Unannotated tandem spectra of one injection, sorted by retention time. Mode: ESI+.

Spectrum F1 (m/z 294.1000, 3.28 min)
132.0934 : 18 / 133.0831 : 10 / 160.0918 : 100 / 161.0493 : 77 / 247.1318 : 7 / 248.1096 : 13

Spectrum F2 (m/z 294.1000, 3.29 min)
132.1148 : 17 / 133.1350 : 9 / 160.1408 : 100 / 161.0910 : 72 / 247.1834 : 6 / 248.1833 : 11

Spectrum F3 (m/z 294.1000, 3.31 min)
132.0830 : 18 / 133.0802 : 6 / 160.0694 : 100 / 161.0459 : 38 / 247.1043 : 8 / 248.1233 : 7

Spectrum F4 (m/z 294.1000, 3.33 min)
132.0988 : 18 / 133.0845 : 7 / 160.0714 : 100 / 161.0737 : 54 / 247.1882 : 9 / 248.1373 : 9

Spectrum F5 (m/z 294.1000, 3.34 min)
86.0724 : 1 / 132.0906 : 19 / 133.0793 : 9 / 134.1183 : 1 / 160.0431 : 100 / 161.0515 : 68 / 247.1353 : 8 / 248.1395 : 10

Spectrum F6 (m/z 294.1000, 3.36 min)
132.1144 : 19 / 133.1166 : 7 / 160.1004 : 100 / 161.0754 : 55 / 247.1515 : 7 / 248.1589 : 8

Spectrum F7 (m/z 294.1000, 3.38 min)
132.1028 : 18 / 133.1172 : 9 / 160.1125 : 100 / 161.0814 : 69 / 247.1635 : 7 / 248.1771 : 12

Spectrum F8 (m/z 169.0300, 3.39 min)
98.1003 : 1 / 109.1453 : 2 / 123.1581 : 1 / 125.1373 : 1 / 126.0537 : 9 / 127.0432 : 12 / 141.0188 : 100 / 142.0996 : 3 / 151.0931 : 10 / 151.9775 : 36

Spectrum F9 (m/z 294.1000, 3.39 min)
132.0952 : 18 / 133.0892 : 7 / 160.0736 : 100 / 161.0510 : 56 / 247.1260 : 7 / 248.0961 : 9

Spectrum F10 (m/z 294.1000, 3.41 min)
86.1024 : 1 / 132.1063 : 16 / 133.0851 : 11 / 160.0729 : 100 / 161.0593 : 77 / 247.1295 : 5 / 248.1415 : 12

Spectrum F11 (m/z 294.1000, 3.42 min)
132.1216 : 17 / 133.1403 : 7 / 160.1073 : 100 / 161.0930 : 52 / 247.1664 : 8 / 248.1856 : 8

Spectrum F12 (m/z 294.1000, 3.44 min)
132.1050 : 19 / 133.1161 : 9 / 160.0744 : 100 / 161.0862 : 62 / 247.1526 : 6 / 248.1491 : 12

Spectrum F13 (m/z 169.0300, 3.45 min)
109.1412 : 1 / 123.0844 : 3 / 125.1284 : 1 / 126.0598 : 7 / 127.0684 : 11 / 133.1446 : 2 / 137.0566 : 2 / 141.0201 : 100 / 142.0693 : 3 / 150.9919 : 9 / 152.0058 : 37 / 153.1097 : 1

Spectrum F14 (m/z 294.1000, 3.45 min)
132.0704 : 18 / 133.0882 : 11 / 134.0385 : 1 / 160.0649 : 100 / 161.0429 : 78 / 247.1237 : 6 / 248.1069 : 12

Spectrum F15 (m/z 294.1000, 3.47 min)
132.0874 : 18 / 133.1053 : 6 / 160.0633 : 100 / 161.0504 : 46 / 247.1561 : 7 / 248.1348 : 7

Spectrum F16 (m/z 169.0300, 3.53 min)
109.1384 : 1 / 123.1346 : 3 / 125.0863 : 1 / 126.0984 : 8 / 127.1221 : 12 / 133.0777 : 1 / 137.0686 : 1 / 141.0902 : 100 / 142.0512 : 3 / 151.1004 : 10 / 152.0140 : 32

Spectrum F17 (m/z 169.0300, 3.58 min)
123.1355 : 3 / 125.0445 : 2 / 126.1529 : 9 / 127.0405 : 16 / 137.0207 : 2 / 141.0434 : 100 / 142.0414 : 2 / 151.0892 : 12 / 152.0473 : 38

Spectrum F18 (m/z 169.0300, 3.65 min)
85.0720 : 1 / 109.1227 : 2 / 123.1550 : 3 / 125.0327 : 2 / 126.1132 : 8 / 127.0564 : 17 / 133.1083 : 2 / 137.1210 : 2 / 141.0378 : 100 / 141.9971 : 4 / 151.0450 : 14 / 152.0148 : 32 / 153.0526 : 1

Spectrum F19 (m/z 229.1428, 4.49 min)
111.1360 : 7 / 129.1026 : 39 / 142.1194 : 13 / 147.1109 : 47 / 170.1403 : 2 / 183.1566 : 1 / 193.1504 : 13 / 201.1342 : 1 / 211.2068 : 100

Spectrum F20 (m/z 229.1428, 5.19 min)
71.1032 : 2 / 111.1194 : 7 / 117.0917 : 1 / 129.1008 : 37 / 141.1594 : 4 / 142.1309 : 18 / 147.0864 : 42 / 170.2115 : 1 / 183.0424 : 2 / 185.1295 : 1 / 193.1388 : 12 / 211.1664 : 100

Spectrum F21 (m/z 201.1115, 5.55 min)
101.1186 : 4 / 111.0980 : 31 / 129.1026 : 95 / 147.0702 : 7 / 153.0741 : 2 / 155.1133 : 2 / 157.0775 : 2 / 165.1692 : 2 / 169.0497 : 2 / 173.1647 : 2 / 183.0838 : 100

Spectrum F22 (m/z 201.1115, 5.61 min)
101.1271 : 4 / 111.0850 : 29 / 129.1062 : 100 / 145.1826 : 1 / 147.0919 : 7 / 153.1164 : 2 / 155.0712 : 3 / 157.0488 : 1 / 165.1603 : 2 / 169.1884 : 2 / 173.1787 : 1 / 183.1379 : 99

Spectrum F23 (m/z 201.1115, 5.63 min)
101.0920 : 4 / 111.0967 : 29 / 119.1483 : 1 / 129.0636 : 100 / 147.0629 : 6 / 153.0501 : 3 / 154.9921 : 2 / 157.1104 : 1 / 165.1329 : 2 / 169.0167 : 3 / 173.1133 : 2 / 183.0815 : 97

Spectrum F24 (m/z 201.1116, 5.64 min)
101.1030 : 4 / 111.1188 : 30 / 129.0937 : 96 / 147.0783 : 8 / 153.1385 : 2 / 155.1670 : 2 / 157.0870 : 1 / 165.2001 : 3 / 169.0717 : 3 / 173.1385 : 2 / 183.1348 : 100

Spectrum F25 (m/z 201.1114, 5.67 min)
101.1247 : 4 / 111.0915 : 32 / 129.0833 : 97 / 147.1028 : 8 / 153.1487 : 2 / 155.0259 : 2 / 157.1021 : 2 / 165.2002 : 2 / 169.1357 : 2 / 173.1389 : 1 / 183.1236 : 100

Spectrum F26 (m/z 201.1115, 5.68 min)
111.0762 : 30 / 129.0620 : 100 / 147.0455 : 8 / 153.1478 : 2 / 154.9895 : 3 / 157.0666 : 2 / 165.1722 : 2 / 169.0809 : 2 / 173.1696 : 2 / 183.0762 : 100

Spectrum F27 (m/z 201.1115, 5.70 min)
101.0789 : 4 / 111.0865 : 28 / 129.0947 : 99 / 147.0964 : 7 / 153.1122 : 2 / 155.0820 : 3 / 157.1330 : 2 / 165.1072 : 2 / 169.0748 : 2 / 173.1337 : 1 / 183.1480 : 100

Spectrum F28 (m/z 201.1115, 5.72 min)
101.1375 : 4 / 111.1198 : 31 / 129.1140 : 100 / 147.0849 : 8 / 153.1697 : 2 / 155.0024 : 3 / 157.0065 : 2 / 165.1552 : 2 / 169.0954 : 2 / 173.1758 : 2 / 183.1120 : 94

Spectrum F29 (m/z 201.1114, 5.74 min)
111.0908 : 29 / 129.0875 : 94 / 147.0610 : 7 / 153.0435 : 2 / 155.1458 : 2 / 157.0856 : 1 / 165.1110 : 2 / 169.0523 : 2 / 173.1503 : 1 / 183.1010 : 100

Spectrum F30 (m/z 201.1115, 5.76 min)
101.1346 : 4 / 111.1089 : 29 / 129.0775 : 100 / 145.0926 : 1 / 147.0756 : 8 / 153.1760 : 2 / 155.0676 : 2 / 157.0284 : 2 / 165.1035 : 3 / 168.9938 : 2 / 173.0570 : 2 / 183.1288 : 99

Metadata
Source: Homo sapiens
MS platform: LTQ Orbitrap Velos (Thermo Scientific)
This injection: material: maternal plasma
Study: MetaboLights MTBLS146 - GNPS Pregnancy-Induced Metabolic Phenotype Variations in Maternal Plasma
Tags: Homo sapiens
MassIVE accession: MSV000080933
